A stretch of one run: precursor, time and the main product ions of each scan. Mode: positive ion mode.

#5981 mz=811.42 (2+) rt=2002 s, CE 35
666.19 130
667.10 48
680.27 451
680.93 130
722.99 170
736.93 999
737.88 63
788.51 191
794.08 75
1066.55 89
1164.51 71
1165.49 137
1166.61 48
1222.55 76

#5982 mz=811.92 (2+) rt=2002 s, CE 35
666.62 152
680.16 177
680.81 404
681.54 71
722.63 40
723.36 92
728.64 56
737.11 999
737.89 175
788.94 231
793.70 71
794.60 74
1066.40 46
1067.60 42
1164.49 70
1165.56 80
1166.52 161
1222.68 49
1223.71 66

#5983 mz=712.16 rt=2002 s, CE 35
343.98 138
345.19 124
353.01 79
354.11 87
359.14 999
360.11 957

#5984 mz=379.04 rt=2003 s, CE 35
310.15 413
311.02 999

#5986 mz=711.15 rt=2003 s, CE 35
260.10 41
343.99 120
353.05 91
359.07 999

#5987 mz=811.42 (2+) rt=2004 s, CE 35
666.19 108
680.23 445
681.00 116
722.80 97
728.14 47
736.92 999
737.99 45
788.43 167
793.99 77
1066.52 48
1164.49 68
1165.53 147
1166.49 44
1222.51 80

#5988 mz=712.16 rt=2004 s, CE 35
344.07 112
345.15 111
353.00 89
354.13 72
359.09 928
360.07 999

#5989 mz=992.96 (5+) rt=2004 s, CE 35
700.37 244
701.01 177
764.46 380
793.40 184
821.16 457
850.04 227
870.04 121
912.06 211
918.35 427
925.93 146
934.39 173
942.05 153
944.91 135
949.21 284
1047.88 216
1048.81 416
1074.14 121
1104.95 999
1107.29 463
1114.99 162
1187.81 283
1188.59 344
1236.22 421
1274.11 402
1274.98 214
1376.58 453
1377.56 151
1433.52 133

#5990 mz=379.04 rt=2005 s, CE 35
310.00 287
310.97 999

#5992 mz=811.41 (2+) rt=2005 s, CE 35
308.17 40
666.44 116
680.17 617
681.00 183
722.82 192
723.48 70
727.77 57
728.48 52
736.72 999
737.45 514
788.31 278
789.16 95
793.71 128
995.55 59
1065.45 49
1066.44 107
1164.65 107
1165.56 234
1166.50 73
1221.76 56
1222.61 110

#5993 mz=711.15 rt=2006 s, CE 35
329.08 45
344.10 111
353.02 84
359.07 999

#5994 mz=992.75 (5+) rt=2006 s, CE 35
699.20 229
700.44 203
755.71 134
764.73 362
765.52 163
821.19 459
830.51 128
892.78 327
918.22 218
934.87 302
944.74 316
949.06 546
1048.68 999
1065.45 353
1104.44 199
1105.04 856
1105.83 123
1107.32 304
1114.36 144
1144.59 119
1182.69 185
1188.63 244
1189.76 281
1235.78 449
1236.65 149
1273.71 221
1274.57 156
1377.18 277

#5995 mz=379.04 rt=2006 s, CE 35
310.04 420
310.95 999

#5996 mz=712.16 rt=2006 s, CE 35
260.23 61
329.18 52
330.28 70
344.14 128
345.10 113
353.04 83
354.12 68
359.07 862
360.15 999

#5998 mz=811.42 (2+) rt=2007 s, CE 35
666.19 159
666.93 50
679.95 227
680.57 541
722.78 155
723.65 40
727.79 77
728.66 41
736.71 999
737.40 406
788.48 240
793.66 132
1065.33 44
1066.44 83
1164.50 125
1165.47 196
1166.61 74
1221.57 45
1222.52 99

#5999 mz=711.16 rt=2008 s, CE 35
329.10 54
344.06 135
353.01 85
359.05 999

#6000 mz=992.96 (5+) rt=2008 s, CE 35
698.88 143
700.65 436
756.02 177
764.58 195
820.84 464
821.84 129
830.93 252
836.37 156
849.98 206
918.32 460
934.75 255
944.53 650
945.35 169
949.24 392
1048.19 471
1048.90 143
1064.80 218
1104.35 161
1105.26 999
1107.38 424
1145.28 265
1188.86 259
1207.40 206
1235.87 505
1236.64 174
1273.94 610
1376.35 313
1377.31 381

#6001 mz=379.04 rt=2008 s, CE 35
309.98 325
310.99 999

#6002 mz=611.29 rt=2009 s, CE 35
195.12 150
196.22 78
236.20 95
237.24 59
365.25 64
366.22 84
367.20 98
368.20 56
369.28 77
370.24 107
397.25 400
398.20 739
399.21 801
436.22 50
437.15 120
438.15 133
448.18 211
449.25 785
450.18 999
578.46 64
579.34 411
593.21 51
594.22 45

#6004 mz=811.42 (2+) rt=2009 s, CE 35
666.22 115
666.87 62
680.22 523
680.95 143
722.80 117
727.94 81
736.74 999
737.44 280
788.26 174
788.96 95
793.42 62
1065.45 42
1066.46 66
1164.53 82
1165.50 191
1166.61 50
1222.54 101

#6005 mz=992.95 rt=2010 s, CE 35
451.98 89
521.45 130
657.47 95
692.33 99
700.19 464
701.05 287
711.26 97
738.63 133
755.98 130
759.82 99
763.65 113
764.77 771
765.63 396
769.45 202
783.43 142
820.93 999
821.58 176
830.60 362
839.93 148
892.23 129
905.76 176
912.04 392
918.06 753
934.58 675
935.38 264
944.61 295
949.18 844
950.05 273

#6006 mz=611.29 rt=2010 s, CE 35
174.28 44
195.19 134
196.31 102
197.25 74
236.19 61
237.20 46
365.24 58
366.15 93
367.22 132
368.19 60
369.25 99
370.31 72
397.19 427
398.22 706
399.20 948
436.49 79
437.16 93
438.16 128
448.22 245
449.25 746
450.22 999
579.21 410

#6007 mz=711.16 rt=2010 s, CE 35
260.22 46
329.17 50
344.04 157
353.09 71
359.16 999

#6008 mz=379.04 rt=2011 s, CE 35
310.01 294
311.01 999

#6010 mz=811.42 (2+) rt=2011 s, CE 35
666.20 175
680.19 567
680.91 196
722.67 159
728.18 61
736.50 475
737.11 999
788.39 315
793.57 158
1065.43 58
1066.39 77
1164.42 105
1165.48 226
1166.53 83
1221.48 49
1222.50 105
1223.53 42

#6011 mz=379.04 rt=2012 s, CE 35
309.98 333
310.93 999

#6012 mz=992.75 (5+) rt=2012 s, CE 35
699.12 454
755.78 303
764.61 871
830.05 495
849.58 980
918.40 424
934.90 448
944.90 938
949.08 787
953.20 273
1047.79 675
1048.59 999
1104.52 804
1105.44 919
1106.10 287
1106.85 604
1107.57 700
1114.00 269
1145.09 844
1187.67 368
1188.78 699
1207.20 554
1208.13 374
1235.94 330
1236.60 437
1273.83 339
1274.49 913
1376.33 500

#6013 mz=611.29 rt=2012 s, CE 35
195.09 172
196.20 106
197.18 70
236.21 60
237.24 58
365.08 50
366.15 116
367.21 122
368.17 81
369.15 91
370.21 81
397.26 476
398.22 815
399.19 962
435.55 50
436.31 63
437.19 123
438.09 116
448.29 435
449.25 993
450.19 999
578.48 118
579.29 445
593.19 78
594.24 44

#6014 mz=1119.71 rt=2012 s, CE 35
826.42 709
1019.83 172
1066.34 154
1090.23 999

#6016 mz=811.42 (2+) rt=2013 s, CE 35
666.22 163
666.90 44
680.34 669
681.42 42
722.74 129
723.45 44
728.03 80
736.77 999
737.49 330
788.50 247
793.12 40
793.96 61
1066.51 100
1164.48 79
1165.52 209
1166.60 61
1222.43 72

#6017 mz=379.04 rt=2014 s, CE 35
309.96 325
310.97 999

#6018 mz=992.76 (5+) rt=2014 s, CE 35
699.36 374
736.96 462
764.36 293
769.37 364
805.22 301
821.06 933
911.85 421
934.91 701
945.00 637
949.26 645
1031.36 231
1048.24 799
1064.63 332
1104.71 999
1105.45 349
1107.47 589
1144.79 287
1145.41 220
1186.70 281
1187.73 233
1189.17 281
1206.90 438
1207.74 237
1245.18 357
1273.78 296
1274.62 768
1376.30 440
1377.33 285

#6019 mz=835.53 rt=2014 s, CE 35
278.27 62
351.32 61
391.25 61
426.35 62
505.34 83
527.29 59
681.44 94
682.93 122
696.27 751
696.88 223
697.49 279
718.36 90
752.59 486
753.59 199
761.96 60
768.80 64
794.42 999
795.07 72
796.37 307
798.97 170
801.28 80
802.85 688
803.47 608
804.08 521
812.17 202
817.38 269
818.25 120
825.24 176

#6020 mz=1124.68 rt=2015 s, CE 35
995.60 69
1066.49 999
1106.62 233

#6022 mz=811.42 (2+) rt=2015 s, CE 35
666.55 133
680.22 490
680.96 133
722.70 101
723.55 45
728.00 54
736.88 999
737.91 60
788.27 89
788.88 49
793.25 59
794.02 60
1065.53 53
1066.48 70
1164.38 58
1165.47 167
1166.38 49
1222.51 82

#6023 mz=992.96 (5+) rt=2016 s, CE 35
700.36 209
701.02 139
756.14 128
764.60 325
821.06 195
830.39 164
835.98 135
849.98 212
902.35 125
911.92 141
918.09 127
934.43 112
935.29 116
949.84 123
1048.53 294
1064.88 231
1105.02 999
1107.26 327
1144.85 246
1182.76 187
1187.99 212
1188.86 212
1189.61 152
1207.20 241
1235.72 180
1274.66 243
1376.45 321
1377.36 119

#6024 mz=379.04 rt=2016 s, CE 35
309.97 320
310.93 999

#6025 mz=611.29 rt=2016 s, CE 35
195.12 139
196.19 112
197.26 48
236.21 44
237.23 57
365.24 58
366.27 68
367.17 142
368.15 63
369.16 82
370.29 52
397.22 405
398.24 742
399.21 918
436.17 82
437.13 128
438.23 150
448.29 321
449.28 841
450.22 999
578.29 84
579.18 461
593.26 42
594.24 47

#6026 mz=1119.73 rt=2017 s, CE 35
486.15 173
682.68 233
779.09 262
793.10 279
830.10 999
1102.48 388

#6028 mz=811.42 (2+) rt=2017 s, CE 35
308.35 41
666.18 192
680.33 711
681.43 47
723.00 187
727.74 58
728.52 67
736.70 999
737.45 366
788.30 159
789.06 76
793.60 78
794.59 42
995.41 43
1066.45 86
1164.53 117
1165.50 218
1166.65 54
1221.57 44
1222.51 106

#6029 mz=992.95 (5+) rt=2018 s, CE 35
700.47 148
713.68 278
792.55 135
820.78 311
821.62 273
829.90 113
830.67 124
878.28 220
911.86 332
918.28 219
944.74 235
948.88 134
1013.69 93
1016.40 147
1048.48 507
1049.33 101
1092.11 158
1104.95 999
1107.29 801
1112.49 96
1144.85 192
1189.12 135
1207.81 127
1236.50 314
1274.29 244
1376.81 614
1377.64 99
1401.64 111

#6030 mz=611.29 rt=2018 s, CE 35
195.21 121
196.18 114
197.12 42
236.17 78
237.21 59
365.28 73
366.24 105
367.21 110
368.32 62
369.29 66
370.25 68
397.18 365
398.25 784
399.33 786
436.33 52
437.28 115
438.28 130
448.24 235
449.23 674
450.18 999
578.23 72
579.20 421
593.26 66

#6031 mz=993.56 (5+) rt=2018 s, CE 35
700.57 527
701.43 358
755.95 368
764.67 192
765.51 307
821.55 478
830.90 282
893.20 304
912.11 514
918.53 342
934.86 332
935.67 312
944.97 858
949.89 513
1048.09 390
1048.75 636
1065.24 253
1066.22 258
1105.08 999
1105.83 565
1107.80 531
1145.27 228
1189.87 254
1208.30 368
1235.95 239
1236.76 540
1274.39 430
1377.39 619

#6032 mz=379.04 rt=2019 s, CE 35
310.15 430
311.01 999

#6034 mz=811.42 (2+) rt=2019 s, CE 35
666.43 189
680.22 526
681.01 142
723.02 192
728.01 48
736.75 999
737.44 339
788.48 222
793.19 67
793.91 84
1066.50 79
1164.49 84
1165.52 183
1166.58 47
1222.48 92

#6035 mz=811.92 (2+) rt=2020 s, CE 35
666.15 110
667.00 111
680.15 253
680.96 546
722.73 68
723.48 186
728.51 62
736.64 395
737.32 999
737.97 265
788.83 265
789.57 45
794.21 100
1066.49 80
1067.53 65
1164.58 70
1165.60 146
1166.56 169
1167.56 42
1222.53 57
1223.57 99

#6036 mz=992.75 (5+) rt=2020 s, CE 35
651.30 236
700.32 374
756.16 281
764.26 689
765.46 308
821.26 674
828.51 224
830.92 515
918.17 228
934.80 375
944.69 766
949.35 723
1048.33 571
1064.45 821
1069.83 227
1097.80 367
1105.05 848
1107.43 953
1139.73 496
1144.74 888
1188.93 368
1273.83 902
1274.48 215
1309.47 357
1366.81 393
1376.90 999
1433.09 254
1604.04 326

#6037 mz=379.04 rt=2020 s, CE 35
310.13 398
311.01 999

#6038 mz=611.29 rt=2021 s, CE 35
195.18 146
196.19 90
197.16 40
236.18 56
237.19 49
337.29 40
365.19 51
366.21 80
367.19 129
368.19 57
369.17 90
370.23 72
397.22 447
398.23 846
399.24 917
436.34 89
437.20 111
438.20 123
448.19 231
449.22 741
450.27 999
578.36 82
579.28 419
593.22 73

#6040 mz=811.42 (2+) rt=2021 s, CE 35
666.17 126
680.36 563
722.93 145
736.87 999
737.86 47
788.51 172
1065.45 41
1066.45 68
1164.42 68
1165.45 168
1166.56 68
1222.48 62

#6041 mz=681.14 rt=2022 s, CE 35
314.09 161
329.12 999

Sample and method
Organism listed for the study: Spinacia oleracea
Acquired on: LTQ-FT (Thermo Fisher Scientific)
This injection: organism: Spinacia oleracea; cultivar: Nihon; tissue: leaf
Title: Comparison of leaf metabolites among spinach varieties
